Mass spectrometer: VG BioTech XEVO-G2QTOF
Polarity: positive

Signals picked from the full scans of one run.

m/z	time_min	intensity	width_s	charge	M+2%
218.103	3.71	9.7e2	1	-	-
449.110	3.72	2.1e3	2	1	-
625.178	3.74	2.2e3	3	-	-
443.300	3.75	1.3e3	1	-	-
741.225	3.76	1.3e3	3	1	-
443.297	3.77	1.0e3	2	-	-
207.139	3.84	1.4e3	2	1	-
189.129	3.84	7.1e2	2	-	-
799.338	3.85	1.1e3	1	-	-
310.144	3.86	9.7e2	2	-	-
110.020	3.90	7.3e2	7	-	-
186.957	3.94	9.2e2	11	-	-
581.180	3.96	1.4e3	2	1	-
435.118	3.97	7.5e2	2	-	-
433.114	3.97	1.4e4	3	-	-
579.173	3.97	1.6e4	3	1	-
434.118	3.98	3.5e3	3	-	-
225.150	4.00	2.6e3	3	1	-
237.071	4.00	2.3e3	3	-	-
189.128	4.00	1.0e3	3	-	-
208.142	4.00	8.1e2	2	-	-
399.124	4.00	1.5e3	3	1	-
165.128	4.01	1.6e3	3	-	-
207.139	4.01	4.7e3	3	-	-
160.077	4.01	2.0e3	3	1	-
130.065	4.01	8.3e2	3	1	-
110.020	4.09	9.0e2	4	-	-
186.959	4.12	7.6e2	3	-	-
186.957	4.15	8.5e2	5	-	-
158.962	4.18	2.2e3	31	-	-
111.020	4.20	7.9e2	12	-	-
383.112	4.24	1.1e3	3	1	-
182.193	4.24	1.0e3	1	-	-
207.066	4.24	8.4e4	3	-	-
182.191	4.24	1.2e3	3	-	-
698.190	4.24	1.1e3	2	-	-
323.076	4.25	3.1e3	2	1	-
1075.165	4.25	1.3e3	2	1	36
679.150	4.25	1.1e3	3	1	-
1415.241	4.25	7.9e2	2	1	41
340.079	4.25	6.3e3	4	-	-
175.039	4.25	5.4e3	3	1	-
225.076	4.25	5.3e3	3	-	-
735.083	4.25	1.1e3	3	-	-
649.129	4.25	9.2e2	1	1	-
719.120	4.25	9.5e2	2	-	-
358.113	4.25	1.6e3	2	-	-
208.069	4.25	1.3e4	3	1	1
341.085	4.25	3.4e3	3	-	-
226.080	4.25	8.8e2	3	-	-
176.046	4.25	7.2e2	1	-	-
517.133	4.26	1.6e3	3	1	-
325.056	4.26	1.5e3	3	-	-
331.119	4.26	9.4e2	3	1	-
698.199	4.26	9.4e2	1	1	-
647.125	4.26	7.5e3	8	1	-
679.154	4.27	1.0e3	1	-	-
339.073	4.27	7.8e2	3	-	-
469.181	4.28	1.9e3	3	1	-
436.182	4.28	8.4e2	2	-	-
239.091	4.28	1.2e3	2	-	-
457.109	4.28	7.1e2	1	1	-
383.113	4.29	7.2e2	0	-	-
335.162	4.29	8.8e2	1	1	-
457.118	4.30	7.4e2	1	-	-
335.160	4.31	1.2e3	2	-	-
353.172	4.31	1.1e3	2	1	-
325.057	4.31	1.7e3	5	-	-
380.049	4.32	7.2e2	2	-	-
359.118	4.32	8.8e2	2	-	-
363.069	4.32	8.5e2	3	-	-
734.084	4.32	7.6e2	2	-	-
698.191	4.32	7.3e2	1	-	-
735.086	4.32	1.2e3	3	1	30
436.029	4.32	7.1e2	3	-	-
358.114	4.33	4.4e3	3	-	-
379.043	4.33	3.8e3	3	1	-
341.087	4.33	2.1e3	2	-	-
339.070	4.33	7.8e2	3	-	-
339.074	4.33	9.9e2	2	-	-
386.146	4.33	9.7e2	3	-	-
435.027	4.33	1.2e3	3	-	-
517.141	4.34	9.5e2	3	-	-
178.036	4.41	1.1e3	2	1	14
217.108	4.43	9.8e2	3	-	-
207.139	4.46	1.2e3	2	-	-
191.144	4.47	1.1e3	2	-	-
335.063	4.47	9.8e2	2	-	-
237.113	4.48	9.5e2	2	-	-
186.957	4.51	9.5e2	13	-	-
207.065	4.53	7.9e2	8	-	-
647.123	4.53	1.1e3	4	-	-
186.956	4.61	7.7e2	2	-	-
237.112	4.62	1.1e3	2	-	-
209.154	4.63	9.0e2	2	1	-
647.125	4.63	7.0e2	1	1	-
133.101	4.63	6.9e2	2	1	-
191.143	4.64	1.2e3	2	1	-
207.065	4.67	1.1e3	3	1	-
575.175	4.68	5.6e3	3	1	8
222.100	4.68	7.3e2	1	-	-
207.138	4.70	7.2e2	2	-	-
207.066	4.75	7.8e2	4	-	-
186.956	4.92	8.8e2	2	-	-
793.328	4.93	1.0e3	2	1	-
809.325	4.93	7.6e2	2	-	-
207.065	4.93	1.7e3	2	-	-
369.118	4.94	4.6e3	3	1	4
351.106	4.94	7.6e2	2	-	-
186.959	4.95	8.4e2	1	-	-
209.154	4.96	7.4e2	2	-	-
110.020	4.99	1.1e3	6	-	-
439.196	5.03	7.6e2	2	1	-
457.206	5.04	8.7e2	2	-	-
186.956	5.04	1.1e3	9	-	-
191.144	5.05	1.4e3	3	-	-
619.274	5.11	2.2e3	2	1	-
186.955	5.14	8.4e2	2	-	-
110.020	5.20	1.2e3	8	-	-
575.175	5.29	7.1e2	2	-	-
207.066	5.30	9.5e2	3	-	-
398.167	5.30	7.6e2	2	1	-
236.114	5.31	2.2e3	2	-	-
130.966	5.42	8.1e2	1	-	-
110.018	5.45	7.5e2	1	-	-
161.096	5.45	9.3e2	2	-	-
179.106	5.46	8.7e2	2	-	-
525.196	5.48	2.0e3	3	-	-
543.207	5.48	2.9e3	2	-	-
191.143	5.48	2.4e3	3	-	-
544.210	5.48	8.6e2	2	-	-
526.200	5.49	7.3e2	2	-	-
421.183	5.49	7.5e2	2	-	-
559.200	5.56	8.8e2	3	-	-
186.956	6.05	1.5e3	36	-	-
186.957	6.11	1.1e3	1	-	-
112.019	6.31	7.0e2	1	-	-
158.961	6.75	3.2e3	232	1	-
130.966	6.83	8.3e2	5	-	-
182.985	7.00	7.1e2	2	-	-
130.967	7.14	9.9e2	5	-	-
130.967	7.26	7.7e2	5	-	-
214.091	7.32	1.5e3	4	-	-
288.291	7.45	8.6e2	3	-	-
288.291	7.49	8.2e2	1	-	-
186.957	7.76	1.4e3	17	-	-
177.055	7.77	1.2e3	4	-	-
149.024	7.78	1.1e3	4	-	-
130.966	7.78	7.8e2	3	-	-
110.020	8.40	2.3e3	119	-	-
111.521	8.47	7.2e2	1	-	-
186.957	8.51	1.1e3	22	-	-
184.986	8.61	8.0e2	8	-	-
219.175	8.65	1.6e3	5	-	-
219.177	8.69	9.7e2	1	-	-
184.985	8.82	7.5e2	1	-	-
182.985	8.82	7.3e2	1	-	-
184.986	8.85	9.8e2	3	-	-
186.956	8.86	7.2e2	1	-	-
186.958	8.87	7.5e2	1	-	-
186.958	8.89	9.5e2	1	-	-
186.956	8.98	1.1e3	8	-	-
184.986	8.98	8.8e2	6	-	-
354.284	9.00	1.0e3	5	-	-
186.956	9.30	7.7e2	12	-	-
111.521	9.32	8.2e2	10	-	-
200.201	9.43	1.0e3	4	-	-
186.957	9.56	7.2e2	2	-	-
204.139	9.79	1.1e3	3	-	-
110.021	9.93	1.5e3	1	-	-
186.982	9.94	7.1e2	4	-	-
111.521	9.95	9.8e2	1	-	-
111.521	10.02	9.1e2	4	-	-
139.988	10.08	7.7e2	5	-	-
158.962	10.19	8.7e2	2	-	-
182.962	10.23	8.3e2	4	-	-
111.044	10.23	7.1e2	3	-	-
129.055	10.24	1.5e3	3	-	-
185.117	10.24	1.1e3	2	-	-
281.174	10.24	8.6e2	1	1	-
259.191	10.25	1.9e3	3	1	-
297.147	10.25	7.3e2	3	-	-
223.988	10.32	8.7e2	1	1	-
186.983	10.35	7.0e2	2	-	-
158.961	10.36	7.1e2	2	-	-
279.159	10.38	7.2e2	2	-	-
317.116	10.42	7.0e2	2	-	-
205.087	10.42	9.0e2	2	-	-
149.024	10.42	4.2e3	2	1	-
279.161	10.43	9.4e2	4	-	-
186.983	10.44	7.4e2	1	-	-
186.980	10.46	7.1e2	1	-	-
186.982	10.47	8.1e2	2	-	-
112.518	10.52	7.9e2	1	1	-
111.521	10.52	1.4e3	17	-	-
113.017	10.54	7.8e2	4	-	-
195.994	10.56	8.7e2	16	-	-
112.018	10.64	3.9e3	36	-	-
184.986	10.64	1.6e3	30	-	-
186.983	10.64	8.2e2	1	-	-
